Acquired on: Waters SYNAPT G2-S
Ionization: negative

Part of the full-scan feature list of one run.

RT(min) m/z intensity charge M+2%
3.27 377.132 4.4e2 - -
3.27 179.055 4.4e2 - -
3.35 303.053 1.5e3 - -
3.35 297.043 1.5e3 - -
3.35 249.076 1.4e3 - -
3.35 162.023 1.3e3 - -
3.35 313.165 1.2e3 - -
3.35 181.087 1.1e3 - -
3.35 389.142 1.0e3 - -
3.35 313.036 9.8e2 - -
3.35 496.182 6.1e2 - -
3.35 361.185 2.8e2 - -
3.41 409.111 1.5e3 - -
3.41 555.242 1.2e3 - -
3.41 269.102 1.0e3 - -
3.41 251.091 6.5e2 - -
3.41 413.179 4.9e2 - -
3.41 489.137 4.8e2 - -
3.41 291.088 4.6e2 - -
3.41 281.101 4.1e2 - -
3.41 287.185 3.0e2 - -
3.46 507.145 9.9e2 - -
3.46 366.061 6.8e2 - -
3.46 255.122 6.1e2 - -
3.46 455.153 4.1e2 - -
3.46 423.126 3.8e2 - -
3.54 239.091 1.5e3 - -
3.54 430.213 9.4e2 - -
3.54 497.198 8.5e2 - -
3.54 404.163 7.9e2 - -
3.54 325.036 6.4e2 - -
3.54 473.199 4.3e2 - -
3.54 277.105 4.0e2 - -
3.54 241.144 2.7e2 - -
3.60 297.042 1.4e3 - -
3.60 287.051 1.1e3 - -
3.60 451.119 9.6e2 - -
3.60 163.074 8.7e2 - -
3.60 191.071 8.1e2 - -
3.60 208.062 6.0e2 - -
3.60 186.930 3.4e2 - -
3.60 467.111 2.5e2 - -
3.68 347.169 1.5e3 - -
3.68 399.126 1.4e3 - -
3.68 445.185 1.4e3 - -
3.68 411.201 1.4e3 - -
3.68 281.139 1.2e3 - -
3.68 267.121 9.2e2 - -
3.68 427.122 9.1e2 - -
3.68 359.168 5.1e2 - -
3.68 254.926 3.0e2 - -
3.74 223.096 8.5e2 - -
3.74 283.024 7.5e2 - -
3.74 457.171 5.5e2 - -
3.82 394.094 1.5e3 - -
3.82 271.155 1.2e3 - -
3.82 403.098 6.0e2 - -
3.82 235.097 6.0e2 - -
3.82 203.072 5.0e2 - -
3.82 205.087 4.1e2 - -
3.82 419.152 3.8e2 - -
3.82 417.173 3.0e2 - -
3.87 411.126 9.6e2 - -
3.87 367.102 9.4e2 - -
3.87 297.132 4.1e2 - -
3.87 344.114 2.2e2 - -
3.93 441.174 1.4e3 - -
3.93 335.133 1.1e3 - -
3.93 247.097 7.3e2 - -
3.93 393.212 7.1e2 - -
3.93 403.120 6.3e2 - -
3.93 483.240 3.3e2 - -
3.93 194.905 2.8e2 - -
3.93 303.087 2.8e2 - -
3.93 255.159 1.9e2 - -
4.01 377.143 1.3e3 - -
4.01 453.136 1.1e3 - -
4.01 495.109 1.0e3 - -
4.01 193.086 8.7e2 - -
4.01 311.149 5.3e2 - -
4.01 302.100 2.2e2 - -
4.01 334.171 1.6e2 - -
4.07 399.127 1.5e3 - -
4.07 242.996 9.9e2 - -
4.07 389.180 5.3e2 - -
4.07 269.102 4.1e2 - -
4.15 112.986 1.5e3 - -
4.15 309.131 8.9e2 - -
4.15 279.123 2.1e2 - -
4.21 469.169 1.2e3 - -
4.21 121.029 8.4e2 - -
4.21 356.116 5.4e2 - -
4.21 227.001 5.1e2 - -
4.21 519.147 4.7e2 - -
4.21 419.094 3.3e2 - -
4.21 206.973 2.7e2 - -
4.29 146.961 6.6e2 - -
4.29 111.009 4.6e2 - -
4.34 371.134 1.4e3 - -
4.34 283.026 1.4e3 - -
4.34 386.126 8.6e2 - -
4.34 393.064 7.2e2 - -
4.34 413.216 6.8e2 - -
4.34 236.524 4.3e2 - -
4.34 243.879 2.8e2 - -
4.40 539.248 6.8e2 - -
4.40 387.128 3.9e2 - -
4.40 295.116 3.3e2 - -
4.40 359.172 2.1e2 - -
4.48 447.215 1.1e3 - -
4.48 102.957 3.5e2 - -
4.54 455.189 1.5e3 - -
4.54 225.113 1.4e3 - -
4.54 144.045 1.1e3 - -
4.54 331.176 1.0e3 - -
4.54 497.235 9.5e2 - -
4.54 441.136 8.5e2 - -
4.54 320.153 7.9e2 - -
4.54 473.199 1.9e2 - -
4.62 473.110 1.4e3 - -
4.62 128.035 1.3e3 - -
4.62 334.131 1.3e3 - -
4.62 329.105 9.9e2 - -
4.62 541.261 9.6e2 - -
4.62 280.087 7.5e2 - -
4.62 339.140 4.5e2 - -
4.62 253.144 4.1e2 - -
4.62 291.089 3.3e2 - -
4.68 285.133 1.3e3 - -
4.68 277.165 7.0e2 - -
4.68 453.175 5.6e2 - -
4.68 376.167 4.3e2 - -
4.76 497.094 1.0e3 - -
4.76 137.061 9.3e2 - -
4.76 313.037 6.4e2 - -
4.76 404.115 6.0e2 - -
4.81 347.169 1.4e3 - -
4.81 273.169 1.3e3 - -
4.81 447.125 1.1e3 - -
4.81 285.170 1.1e3 - -
4.81 495.142 9.5e2 - -
4.81 304.913 3.8e2 - -
4.81 415.156 1.6e2 - -
4.87 321.179 4.7e2 - -
4.87 254.916 3.5e2 - -
4.87 419.188 1.8e2 - -
4.95 201.113 9.3e2 - -
4.95 289.885 5.4e2 - -
4.95 146.935 2.9e2 - -
5.01 389.143 1.1e3 - -
5.01 367.138 1.0e3 - -
5.01 617.101 8.8e2 - -
5.01 383.133 8.3e2 - -
5.01 371.133 4.3e2 - -
5.01 131.036 2.0e2 - -
5.09 242.943 8.8e2 - -
5.09 181.086 6.7e2 - -
5.09 137.097 6.1e2 - -
5.09 190.928 2.6e2 - -
5.15 316.947 7.1e2 - -
5.15 413.217 6.8e2 - -
5.15 180.973 5.9e2 - -
5.15 347.207 5.6e2 - -
5.15 378.919 4.0e2 - -
5.15 310.930 3.9e2 - -
5.15 167.918 2.5e2 - -
5.15 495.186 2.1e2 - -
5.15 114.990 2.0e2 - -
5.22 272.097 9.4e2 - -
5.22 447.187 7.2e2 - -
5.22 181.123 3.3e2 - -
5.22 211.133 2.9e2 - -
5.22 178.949 1.9e2 - -
5.28 245.012 9.3e2 - -
5.28 301.071 6.6e2 - -
5.28 397.115 5.2e2 - -
5.28 443.156 2.5e2 - -
5.34 429.138 1.1e3 - -
5.34 567.072 8.1e2 - -
5.34 387.237 2.3e2 - -
5.42 453.174 4.3e2 - -
5.42 318.137 4.2e2 - -
5.42 254.926 2.9e2 - -
5.48 447.218 7.4e2 - -
5.48 151.923 5.9e2 - -
5.48 384.936 4.3e2 - -
5.55 385.169 1.4e3 - -
5.55 239.903 1.3e3 1 -
5.55 248.960 9.8e2 - -
5.55 101.941 8.5e2 - -
5.55 149.907 3.3e2 - -
5.55 357.152 2.8e2 - -
5.55 243.879 2.6e2 - -
5.55 397.859 2.6e2 - -
5.61 130.966 1.4e3 - -
5.61 235.926 1.2e3 - -
5.61 181.087 1.2e3 - -
5.61 195.913 8.8e2 - -
5.61 289.067 8.3e2 - -
5.61 205.087 8.2e2 - -
